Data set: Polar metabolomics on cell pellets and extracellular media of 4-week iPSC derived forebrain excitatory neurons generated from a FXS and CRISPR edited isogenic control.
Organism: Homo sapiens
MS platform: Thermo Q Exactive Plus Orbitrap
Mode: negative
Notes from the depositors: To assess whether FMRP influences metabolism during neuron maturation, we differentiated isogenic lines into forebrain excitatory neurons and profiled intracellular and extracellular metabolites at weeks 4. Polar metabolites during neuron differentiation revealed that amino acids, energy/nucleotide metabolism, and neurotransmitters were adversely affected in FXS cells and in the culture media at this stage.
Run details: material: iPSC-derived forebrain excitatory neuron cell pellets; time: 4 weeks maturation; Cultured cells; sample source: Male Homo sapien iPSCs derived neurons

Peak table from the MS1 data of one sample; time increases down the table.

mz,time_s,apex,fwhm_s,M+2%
211.062,754,1.7e5,10,-
283.095,754,1.7e5,10,-
119.048,754,1.7e5,10,-
260.079,754,1.6e5,10,-
223.083,754,1.6e5,9,-
219.052,754,1.6e5,10,-
279.100,754,1.5e5,10,-
245.116,754,1.5e5,10,-
233.104,754,1.5e5,10,-
228.053,754,1.4e5,6,-
297.111,754,1.4e5,10,-
184.051,754,1.4e5,7,-
298.106,754,1.3e5,10,-
111.019,756,1.2e6,16,-
152.046,756,1.1e6,14,-
97.039,756,1.1e6,14,-
138.066,756,1.0e6,16,-
111.055,756,9.1e5,16,-
96.008,756,7.9e5,14,-
113.034,756,7.0e5,14,-
100.039,756,5.4e5,16,-
110.043,756,5.1e5,14,-
98.035,756,4.8e5,13,-
104.024,756,4.7e5,10,-
141.030,756,4.4e5,13,-
115.014,756,4.4e5,10,-
180.077,756,4.0e5,16,-
79.029,756,3.5e5,14,-
165.041,756,3.5e5,14,-
116.034,756,2.9e5,16,-
186.041,756,2.8e5,11,-
187.073,756,2.7e5,14,-
164.057,756,2.7e5,11,-
149.082,756,2.4e5,11,-
127.014,756,2.2e5,11,-
192.088,756,2.0e5,11,-
139.014,756,2.0e5,14,-
107.060,756,1.9e5,14,-
72.008,756,1.9e5,13,-
206.057,756,1.9e5,10,-
139.061,756,1.8e5,10,-
265.057,756,1.5e5,23,-
194.905,757,8.5e5,24,-
134.071,757,6.9e5,16,-
185.083,757,6.5e5,16,-
135.067,757,5.5e5,14,-
151.062,757,5.3e5,14,-
168.041,757,3.6e5,13,-
84.019,757,3.5e5,10,-
182.056,757,3.2e5,13,-
126.055,757,3.0e5,26,-
126.019,757,2.2e5,16,-
115.050,757,2.2e5,16,-
207.052,757,2.0e5,10,-
214.109,757,2.0e5,13,-
152.082,757,1.8e5,14,-
145.015,757,1.6e5,6,-
146.071,758,1.1e6,16,-
216.089,758,1.1e6,14,-
214.073,758,1.1e6,14,-
184.062,758,1.0e6,16,-
173.082,758,1.0e6,14,-
201.078,758,1.0e6,14,-
158.046,758,9.3e5,14,-
174.066,758,9.1e5,14,-
210.078,758,8.8e5,14,-
147.030,758,8.1e5,14,-
108.038,758,7.5e5,14,-
89.013,758,7.5e5,13,-
156.056,758,7.2e5,14,-
200.057,758,6.7e5,16,-
176.046,758,6.6e5,14,-
174.078,758,6.5e5,14,-
199.062,758,6.3e5,14,-
142.040,758,6.2e5,14,-
212.094,758,6.1e5,14,-
169.051,758,6.0e5,14,-
119.060,758,5.7e5,16,-
204.089,758,5.6e5,16,-
155.035,758,5.5e5,14,-
135.019,758,5.4e5,14,-
172.051,758,5.4e5,14,-
191.093,758,5.4e5,14,-
190.062,758,5.1e5,13,-
211.073,758,5.0e5,14,-
217.073,758,4.9e5,14,-
176.082,758,4.9e5,14,-
143.035,758,4.9e5,14,-
182.046,758,4.9e5,14,-
158.071,758,4.7e5,14,-
199.073,758,4.6e5,14,-
170.046,758,4.5e5,14,-
115.029,758,4.3e5,14,-
176.057,758,4.2e5,16,-
218.068,758,4.2e5,16,-
213.078,758,3.9e5,16,-
215.093,758,3.8e5,16,-
117.045,758,3.4e5,16,-
188.093,758,3.4e5,13,-
148.062,758,3.3e5,16,-
144.019,758,3.2e5,14,-
201.089,758,3.2e5,13,-
108.044,758,3.1e5,16,-
197.083,758,2.8e5,16,-
218.104,758,2.8e5,14,-
217.084,758,2.7e5,14,-
178.073,758,2.6e5,14,-
95.060,758,2.6e5,14,-
188.046,758,2.6e5,13,-
93.045,758,2.6e5,14,-
187.098,758,2.3e5,16,-
174.030,758,2.1e5,13,-
129.045,758,1.9e5,7,-
131.060,758,1.9e5,11,-
149.071,758,1.9e5,16,-
256.095,758,1.8e5,10,-
106.036,758,1.7e5,6,-
208.062,758,1.6e5,13,-
165.066,758,1.6e5,16,-
176.093,758,1.5e5,9,-
169.061,758,1.4e5,11,-
313.186,758,1.4e5,13,-
96.959,761,1.5e5,22,-
174.946,763,1.6e5,29,-
90.970,764,2.1e5,159,-
158.943,764,1.4e5,16,-
195.905,766,1.5e5,22,-
117.020,767,1.1e6,6,-
190.073,767,9.2e5,7,-
205.073,767,8.8e5,6,-
135.030,767,8.1e5,6,-
228.089,767,8.1e5,3,-
89.013,767,7.4e5,9,-
135.019,767,7.0e5,7,-
76.003,767,6.7e5,7,-
203.093,767,6.6e5,9,-
118.004,767,6.5e5,6,-
212.094,767,5.9e5,7,-
143.035,767,5.7e5,4,-
225.089,767,5.5e5,4,28
255.100,767,5.2e5,3,-
226.073,767,5.0e5,3,-
241.084,767,4.9e5,3,-
97.003,767,4.9e5,4,-
229.084,767,4.9e5,3,-
115.014,767,4.9e5,6,-
230.105,767,4.8e5,3,-
177.041,767,4.8e5,7,-
243.100,767,4.3e5,4,26
141.030,767,4.2e5,7,-
104.024,767,4.2e5,6,-
232.084,767,4.2e5,3,-
153.030,767,4.2e5,9,-
240.089,767,4.1e5,3,-
109.003,767,4.1e5,4,-
242.105,767,3.9e5,3,-
207.088,767,3.9e5,7,-
73.016,767,3.9e5,6,-
230.068,767,3.8e5,3,-
149.054,767,3.8e5,7,-
220.084,767,3.5e5,3,-
237.089,767,3.5e5,4,5
94.040,767,3.5e5,7,-
168.041,767,3.3e5,6,-
244.084,767,3.3e5,4,-
223.074,767,3.2e5,3,-
186.067,767,3.0e5,6,-
239.105,767,3.0e5,4,-
141.066,767,2.9e5,9,-
84.027,767,2.9e5,6,-
257.116,767,2.8e5,3,-
259.095,767,2.7e5,3,-
172.070,767,2.7e5,7,-
227.069,767,2.7e5,3,-
121.003,767,2.6e5,6,-
124.014,767,2.6e5,6,-
269.116,767,2.5e5,3,-
72.992,767,2.5e5,6,-
224.094,767,2.5e5,4,-
258.100,767,2.5e5,3,-
227.105,767,2.4e5,4,-
123.038,767,2.4e5,6,-
231.089,767,2.3e5,3,-
176.065,767,2.3e5,6,-
194.056,767,2.3e5,6,-
285.111,767,2.2e5,3,-
188.046,767,2.2e5,6,-
129.029,767,2.1e5,6,-
271.095,767,2.0e5,7,-
123.066,767,2.0e5,4,-
251.105,767,2.0e5,3,-
239.069,767,2.0e5,3,-
234.100,767,2.0e5,3,-
229.073,767,2.0e5,4,-
201.041,767,2.0e5,4,-
167.057,767,2.0e5,9,-
248.079,767,1.9e5,3,-
268.096,767,1.9e5,3,-
209.068,767,1.9e5,6,-
156.041,767,1.9e5,6,-
221.068,767,1.9e5,4,-
252.100,767,1.9e5,3,-
235.084,767,1.8e5,3,-
188.082,767,1.8e5,6,-
249.090,767,1.8e5,3,-
270.100,767,1.8e5,3,-
240.100,767,1.8e5,3,-
171.030,767,1.7e5,7,-
264.101,767,1.7e5,4,-
282.111,767,1.7e5,7,-
242.068,767,1.7e5,4,-
256.095,767,1.7e5,3,-
139.061,767,1.7e5,6,-
256.084,767,1.7e5,4,-
252.089,767,1.6e5,3,-
132.030,767,1.6e5,9,-
231.100,767,1.6e5,6,-
257.080,767,1.6e5,6,-
262.095,767,1.6e5,3,-
245.079,767,1.6e5,3,-
238.085,767,1.5e5,5,-
273.111,767,1.5e5,7,-
266.116,767,1.5e5,6,-
274.095,767,1.5e5,3,-
254.105,767,1.5e5,7,-
253.121,767,1.5e5,3,-
233.068,767,1.5e5,3,-
131.060,767,1.5e5,6,-
222.078,767,1.5e5,3,-
124.059,767,1.5e5,7,-
272.116,767,1.4e5,3,-
280.095,767,1.4e5,3,-
279.100,767,1.4e5,3,-
269.080,767,1.4e5,3,-
254.116,767,1.4e5,3,-
260.079,767,1.4e5,3,-
296.127,767,1.4e5,3,-
224.058,767,1.4e5,3,-
267.100,767,2.7e5,4,-
246.100,767,2.6e5,4,-
253.085,767,2.1e5,4,-
226.110,769,1.4e5,7,-
101.023,770,5.6e5,62,-
121.029,770,4.1e5,6,-
244.084,771,2.9e5,3,-
223.074,771,2.3e5,3,-
220.084,771,2.2e5,3,-
246.100,771,2.1e5,3,-
257.116,771,2.0e5,3,-
101.023,774,5.8e5,65,-
119.024,776,1.0e6,4,-
117.019,776,8.1e5,4,-
190.073,776,7.7e5,4,-
214.073,776,7.1e5,4,-
120.019,776,7.0e5,4,-
188.057,776,6.7e5,4,-
158.046,776,6.1e5,4,-
178.061,776,5.8e5,4,-
228.089,776,5.7e5,3,-
132.019,776,5.1e5,4,-
225.089,776,5.0e5,3,-
108.038,776,4.8e5,4,-
137.046,776,4.6e5,4,-
196.062,776,4.6e5,4,-
200.057,776,4.5e5,4,-
135.019,776,4.5e5,4,-
203.057,776,4.5e5,4,-
212.094,776,4.3e5,4,-
176.046,776,4.2e5,4,-
149.035,776,4.2e5,4,-
158.035,776,4.2e5,4,-
199.062,776,4.1e5,4,-
135.067,776,3.8e5,4,-
177.041,776,3.8e5,4,-
230.105,776,3.7e5,3,-
142.040,776,3.7e5,4,-
176.057,776,3.6e5,4,-
243.100,776,3.5e5,3,-
162.030,776,3.5e5,4,-
143.035,776,3.5e5,9,-
232.084,776,3.3e5,3,-
229.084,776,3.3e5,3,-
117.045,776,3.1e5,4,-
226.073,776,3.0e5,3,-
141.030,776,3.0e5,4,-
220.084,776,3.0e5,4,-
199.073,776,2.9e5,4,-
219.088,776,2.9e5,4,-
188.094,776,2.8e5,4,-
149.054,776,2.7e5,4,-
192.077,776,2.6e5,4,-
240.089,776,2.6e5,3,-
237.089,776,2.6e5,3,-
224.094,776,2.6e5,3,-
207.088,776,2.6e5,4,-
246.100,776,2.4e5,3,-
215.093,776,2.4e5,4,-
267.100,776,2.3e5,3,-
230.068,776,2.3e5,3,-
242.105,776,2.2e5,3,-
257.116,776,2.1e5,3,-
119.035,776,2.1e5,9,-
122.071,776,2.1e5,4,-
227.068,776,1.9e5,3,-
201.089,776,1.9e5,4,-
223.074,776,1.8e5,3,-
227.105,776,1.8e5,3,-
231.100,776,1.8e5,4,-
231.089,776,1.8e5,3,-
256.084,776,1.7e5,3,-
149.082,776,1.7e5,4,-
238.073,776,1.7e5,3,-
229.073,776,1.7e5,3,-
234.100,776,1.6e5,4,-
221.068,776,1.6e5,3,-
282.111,776,1.6e5,3,-
259.095,776,1.6e5,3,-
242.068,776,1.5e5,3,-
252.101,776,1.5e5,3,-
281.116,776,1.5e5,3,-
222.078,776,1.4e5,3,-
251.105,776,1.4e5,3,-
239.069,776,1.4e5,4,-
294.112,776,1.4e5,3,-
232.925,777,2.1e5,54,-
235.079,777,1.4e5,19,-
220.101,779,7.1e5,231,-
154.946,779,5.4e5,164,-
195.086,779,3.9e5,20,-
173.957,780,1.9e5,16,-
369.198,780,1.7e5,13,-
131.082,782,8.8e5,23,-
179.124,782,3.5e5,20,-
293.064,782,2.3e5,19,-
154.061,783,1.0e6,45,-
156.077,783,1.6e5,14,-
131.090,783,1.5e5,12,-
174.067,786,1.2e6,14,-
147.030,786,1.1e6,13,-
135.030,786,1.1e6,13,-
188.057,786,1.1e6,14,-
111.055,786,1.1e6,14,-
210.078,786,1.1e6,14,-
178.062,786,1.0e6,14,-
140.046,786,1.0e6,13,-
205.073,786,1.0e6,14,-
183.067,786,1.0e6,13,-
96.008,786,1.0e6,13,-
158.035,786,9.7e5,13,-
108.055,786,9.6e5,14,-
185.083,786,9.6e5,14,-
228.089,786,9.4e5,14,-
118.004,786,9.4e5,11,-
159.030,786,9.2e5,13,-
142.040,786,9.1e5,11,-
89.013,786,9.1e5,14,-
196.062,786,9.1e5,14,-
200.057,786,8.9e5,14,-
225.089,786,8.9e5,4,-
199.062,786,8.8e5,14,-
212.094,786,8.7e5,11,-
179.057,786,8.7e5,16,-
94.029,786,8.7e5,14,-
169.051,786,8.6e5,13,-
161.082,786,8.5e5,14,-
151.050,786,8.4e5,14,-
213.089,786,8.4e5,14,-
135.019,786,8.1e5,13,-
176.046,786,8.1e5,13,-
156.056,786,8.0e5,14,-
193.072,786,7.9e5,14,-
155.035,786,7.9e5,14,-
203.093,786,7.8e5,14,-
174.078,786,7.8e5,14,-
151.062,786,7.7e5,13,-
149.035,786,7.5e5,11,-
164.082,786,7.5e5,11,-
185.046,786,7.5e5,13,-
96.055,786,7.5e5,14,-
110.024,786,7.3e5,17,-
217.073,786,7.2e5,14,-
135.067,786,7.2e5,13,-
137.046,786,7.1e5,13,-
255.100,786,6.9e5,10,-
143.035,786,6.9e5,13,-
127.050,786,6.7e5,14,-
165.077,786,6.6e5,14,-
177.041,786,6.5e5,13,-
162.078,786,6.5e5,14,-
172.051,786,6.4e5,14,-
112.039,786,6.4e5,20,-
211.073,786,6.4e5,14,-
232.084,786,6.3e5,11,2
199.073,786,6.3e5,13,-
158.071,786,6.3e5,13,-
241.084,786,6.2e5,14,23
119.060,786,6.2e5,16,-
212.057,786,6.1e5,13,-
176.057,786,6.0e5,14,-
230.105,786,5.9e5,14,-
